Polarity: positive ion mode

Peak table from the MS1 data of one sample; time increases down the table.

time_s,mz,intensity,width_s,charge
699,569.231,1.4e1,5,-
699,637.210,9.9e0,7,-
699,262.228,1.1e1,3,-
701,243.889,9.1e0,5,-
701,309.211,8.2e0,7,-
701,182.970,2.0e1,4,-
702,532.346,3.3e1,6,1
702,568.247,1.3e1,3,-
703,186.960,2.6e1,8,-
703,140.998,2.2e1,13,-
703,112.518,1.8e1,11,-
703,223.995,1.3e1,6,-
703,142.993,8.1e0,4,-
704,522.285,4.2e1,7,-
704,241.888,1.6e1,10,-
704,113.967,3.7e1,14,-
704,139.025,1.1e1,3,-
705,101.073,9.7e0,8,-
706,523.293,1.5e1,6,-
706,117.965,9.5e0,8,-
707,279.238,5.0e1,7,-
707,337.277,2.2e1,4,-
707,165.991,1.9e1,8,-
707,154.968,1.4e1,2,-
708,100.509,3.7e1,47,-
708,158.007,2.2e1,18,-
708,141.963,3.9e1,6,-
709,142.996,8.1e0,3,-
710,143.963,3.0e1,26,-
710,184.990,3.7e1,7,-
710,113.018,1.4e1,5,-
711,489.265,4.7e1,7,-
711,522.284,4.2e1,3,-
711,529.250,1.1e1,3,-
711,169.979,9.0e0,8,-
711,496.341,2.9e1,8,-
712,145.960,1.0e1,7,-
712,101.508,1.0e1,4,-
712,115.967,3.1e1,28,-
712,660.487,1.2e1,4,-
712,523.283,1.1e1,6,-
712,117.962,8.2e0,4,-
713,490.259,1.4e1,4,-
713,138.980,1.0e1,6,-
714,572.440,1.9e1,5,-
714,137.968,9.7e0,8,-
714,144.990,9.1e0,9,-
715,159.966,9.1e0,6,-
716,490.271,1.2e1,5,-
717,141.001,2.1e1,9,-
717,507.275,2.9e1,5,-
718,113.018,2.0e1,10,-
718,130.969,1.9e1,9,-
718,169.985,1.0e1,4,-
718,112.967,8.1e0,8,-
718,113.968,3.7e1,10,-
718,143.968,3.5e1,5,-
719,542.426,1.2e1,7,-
719,621.432,1.0e1,3,-
719,371.274,9.1e0,4,-
719,381.339,8.1e0,3,-
719,141.962,3.6e1,9,-
719,223.991,1.3e1,9,-
719,529.419,1.1e1,5,-
720,100.015,9.1e0,5,-
720,100.956,8.1e0,4,-
720,112.519,2.2e1,11,-
721,454.382,2.6e1,6,-
721,140.999,1.8e1,6,-
721,145.961,1.2e1,4,-
721,415.312,1.4e1,4,-
721,617.483,9.1e0,3,-
722,182.973,2.4e1,10,-
722,616.468,1.6e1,2,-
722,139.993,4.0e1,15,-
722,423.338,3.0e1,12,-
722,101.074,1.1e1,3,-
723,499.409,9.1e0,4,-
724,349.305,1.3e1,7,-
724,313.241,2.8e1,13,-
724,533.381,9.1e0,3,-
725,396.334,4.1e1,6,-
725,186.969,2.7e1,3,-
726,113.015,2.0e1,4,-
726,112.517,2.2e1,7,-
726,322.298,1.9e1,8,-
726,101.014,8.1e0,5,-
727,424.366,4.6e1,6,-
727,445.317,4.3e1,11,-
727,468.383,2.7e1,4,-
727,393.326,1.4e1,14,-
727,144.979,9.1e0,4,-
727,366.327,4.8e1,9,-
727,410.354,4.7e1,6,-
727,424.360,3.6e1,8,-
727,128.957,2.4e1,13,-
727,459.343,9.9e0,5,-
728,597.310,1.6e1,7,-
728,100.014,1.5e1,13,-
728,223.988,1.1e1,5,-
